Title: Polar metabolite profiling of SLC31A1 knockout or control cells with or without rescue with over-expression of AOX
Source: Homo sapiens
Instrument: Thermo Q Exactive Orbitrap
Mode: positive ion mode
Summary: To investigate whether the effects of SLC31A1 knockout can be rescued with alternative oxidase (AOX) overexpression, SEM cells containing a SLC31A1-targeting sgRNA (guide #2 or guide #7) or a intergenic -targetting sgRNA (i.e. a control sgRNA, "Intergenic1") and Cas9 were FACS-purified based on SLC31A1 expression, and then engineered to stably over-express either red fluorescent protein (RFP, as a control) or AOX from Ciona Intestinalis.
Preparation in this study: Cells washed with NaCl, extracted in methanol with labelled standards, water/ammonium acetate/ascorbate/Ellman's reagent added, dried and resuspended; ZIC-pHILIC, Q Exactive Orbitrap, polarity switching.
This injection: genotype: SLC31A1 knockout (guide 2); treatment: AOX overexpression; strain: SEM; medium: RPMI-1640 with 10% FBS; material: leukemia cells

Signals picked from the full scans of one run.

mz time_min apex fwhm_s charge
653.100 6.83 5.3e4 12 -
222.108 6.83 5.3e4 10 -
121.040 6.83 5.2e4 15 -
228.098 6.83 4.8e4 25 -
311.037 6.83 4.4e4 19 -
191.103 6.85 3.0e5 24 -
192.050 6.85 2.6e5 16 -
103.039 6.85 2.5e5 24 -
183.076 6.85 2.0e5 33 -
386.118 6.85 1.8e5 19 -
205.082 6.85 1.1e5 15 -
168.085 6.85 1.0e5 24 -
214.032 6.85 8.3e4 16 -
347.107 6.85 7.6e4 22 -
158.027 6.85 7.4e4 10 -
441.061 6.85 6.4e4 12 -
297.107 6.85 5.3e4 15 -
185.056 6.85 4.7e4 9 -
223.095 6.85 4.0e4 10 -
433.107 6.88 1.8e5 22 1
306.081 6.88 1.8e5 24 -
182.048 6.88 1.5e5 15 -
361.123 6.88 1.5e5 28 -
282.083 6.88 1.4e5 24 -
187.108 6.88 1.4e5 25 -
353.117 6.88 1.2e5 16 -
85.028 6.88 1.2e5 60 -
289.102 6.88 1.1e5 25 -
371.052 6.88 1.1e5 16 -
304.102 6.88 9.7e4 22 -
258.072 6.88 9.6e4 25 -
121.063 6.88 9.2e4 21 -
127.050 6.88 8.9e4 25 -
165.066 6.88 8.7e4 24 -
373.074 6.88 8.1e4 21 -
96.044 6.88 7.3e4 116 -
341.096 6.88 7.2e4 22 -
239.106 6.88 6.7e4 13 -
376.133 6.88 6.7e4 16 -
317.096 6.88 6.6e4 18 -
159.113 6.88 6.5e4 30 -
128.071 6.88 6.3e4 31 -
369.091 6.88 5.9e4 7 -
487.107 6.88 5.8e4 25 -
286.091 6.88 5.4e4 25 -
350.124 6.88 5.4e4 7 -
241.082 6.88 5.3e4 15 -
380.117 6.88 5.2e4 10 -
378.102 6.88 4.8e4 10 -
396.112 6.88 4.7e4 9 -
244.079 6.90 1.9e5 16 -
259.092 6.90 1.8e5 24 -
401.069 6.90 1.5e5 19 -
126.055 6.90 1.1e5 48 -
559.995 6.90 9.7e4 21 -
424.144 6.90 9.3e4 15 -
408.112 6.90 9.1e4 18 -
183.061 6.90 8.8e4 40 -
188.055 6.90 8.3e4 25 -
319.081 6.90 8.2e4 9 -
313.102 6.90 8.0e4 46 -
510.145 6.90 7.7e4 13 -
412.143 6.90 7.1e4 46 -
198.076 6.90 5.7e4 15 -
413.067 6.90 5.7e4 18 -
343.063 6.90 5.6e4 15 -
428.138 6.90 5.1e4 9 -
538.004 6.90 5.0e4 15 -
158.064 6.90 4.9e4 18 -
216.098 6.90 4.8e4 13 -
299.085 6.90 4.8e4 7 -
123.097 6.93 1.4e5 10 -
288.070 6.93 1.2e5 16 -
385.086 6.93 1.1e5 21 -
217.118 6.93 1.1e5 27 -
315.070 6.93 1.0e5 48 -
158.045 6.93 9.3e4 27 -
426.123 6.93 8.1e4 15 -
340.112 6.93 5.6e4 28 -
332.097 6.93 5.1e4 28 -
331.063 6.93 5.1e4 9 -
215.103 6.93 5.1e4 18 -
175.090 6.93 5.0e4 98 -
295.053 6.93 4.9e4 16 -
288.107 6.93 4.4e4 28 -
204.044 6.93 4.1e4 25 -
358.123 6.95 3.3e5 24 -
463.088 6.95 1.9e5 22 -
345.080 6.95 1.6e5 82 -
138.055 6.95 1.2e5 122 -
167.154 6.95 7.9e4 82 -
329.047 6.95 6.9e4 16 -
333.081 6.95 6.6e4 15 -
417.064 6.95 6.5e4 19 -
361.075 6.95 6.4e4 15 -
444.378 6.95 6.2e4 72 -
321.081 6.95 5.6e4 10 -
160.097 6.95 4.8e4 48 -
438.122 6.95 4.3e4 7 -
181.061 6.95 3.9e4 12 -
160.133 6.98 2.3e5 16 -
116.064 6.98 2.0e5 15 -
325.063 6.98 1.8e5 19 -
272.076 6.98 1.7e5 24 -
154.050 6.98 1.6e5 36 -
274.080 6.98 1.5e5 13 -
389.122 6.98 1.3e5 33 -
388.105 6.98 1.0e5 25 -
461.358 6.98 9.3e4 69 -
261.144 6.98 9.1e4 25 -
116.062 6.98 8.8e4 13 -
171.096 6.98 8.6e4 18 -
409.084 6.98 8.1e4 18 -
452.321 6.98 7.3e4 79 -
194.084 6.98 6.3e4 6 -
240.086 6.98 6.1e4 15 -
303.071 6.98 5.3e4 37 -
115.039 7.00 3.6e5 7 -
156.102 7.00 3.1e5 18 -
166.050 7.00 8.5e4 16 -
274.092 7.00 6.3e4 30 -
432.148 7.00 6.3e4 10 -
138.091 7.00 5.8e4 34 -
404.117 7.00 5.7e4 13 -
357.044 7.00 5.7e4 13 -
162.009 7.00 5.6e4 21 -
462.091 7.00 5.5e4 13 -
116.037 7.03 2.6e5 7 -
297.068 7.03 2.2e5 25 -
386.167 7.03 7.5e4 10 -
168.069 7.03 7.2e4 63 -
420.149 7.03 7.0e4 9 -
434.127 7.03 4.5e4 13 -
149.044 7.05 7.9e4 28 -
279.058 7.05 7.7e4 54 -
359.126 7.05 7.2e4 19 -
582.145 7.05 6.5e4 12 -
179.081 7.05 6.5e4 45 -
431.077 7.05 6.2e4 15 -
163.075 7.05 5.9e4 54 -
228.058 7.05 5.0e4 19 -
274.274 7.05 4.6e4 28 -
198.149 7.05 4.1e4 21 -
190.107 7.07 2.4e5 75 -
209.044 7.07 2.4e5 30 -
183.029 7.07 2.0e5 27 -
141.018 7.07 1.9e5 25 -
130.086 7.07 1.2e5 45 -
490.154 7.07 1.0e5 15 -
165.113 7.07 9.9e4 73 -
121.087 7.07 9.6e4 15 -
179.034 7.07 8.8e4 15 -
84.064 7.07 8.1e4 19 -
219.019 7.07 7.9e4 16 -
344.057 7.07 7.4e4 22 -
79.029 7.07 7.4e4 40 -
380.089 7.07 6.9e4 76 -
323.079 7.07 6.7e4 28 -
217.071 7.07 6.4e4 13 -
124.022 7.07 6.0e4 18 -
136.039 7.07 5.8e4 31 -
480.114 7.07 5.0e4 19 -
578.150 7.07 5.0e4 6 -
228.232 7.07 4.5e4 19 -
321.128 7.10 3.3e5 36 -
648.191 7.10 1.2e5 12 -
163.111 7.10 7.8e4 12 -
327.070 7.10 7.5e4 33 -
318.080 7.10 7.3e4 60 -
515.119 7.10 7.0e4 21 -
358.367 7.10 5.8e4 22 -
486.107 7.10 5.0e4 28 -
462.160 7.12 1.1e5 19 -
146.118 7.12 6.4e4 7 -
195.088 7.12 6.1e4 27 -
262.960 7.12 4.4e4 9 -
308.133 7.15 2.9e5 51 -
241.154 7.15 2.6e5 24 -
555.110 7.15 2.2e5 22 1
279.070 7.15 1.9e5 73 -
234.077 7.15 9.6e4 48 -
158.092 7.15 9.4e4 21 -
235.100 7.15 6.8e4 66 -
294.054 7.15 5.6e4 18 -
485.070 7.17 1.0e5 27 -
114.055 7.17 5.1e4 42 -
492.151 7.17 4.5e4 13 -
130.159 7.20 2.0e5 122 -
499.067 7.20 8.9e4 18 -
120.069 7.20 7.2e4 38 -
533.131 7.20 7.1e4 19 -
366.051 7.20 7.1e4 34 -
152.071 7.20 5.3e4 9 -
491.168 7.20 4.0e4 13 -
367.048 7.22 2.4e5 33 -
263.064 7.22 1.9e5 25 -
173.044 7.22 1.2e5 24 -
118.065 7.22 8.9e4 18 -
377.087 7.22 8.2e4 15 -
263.057 7.22 8.1e4 28 -
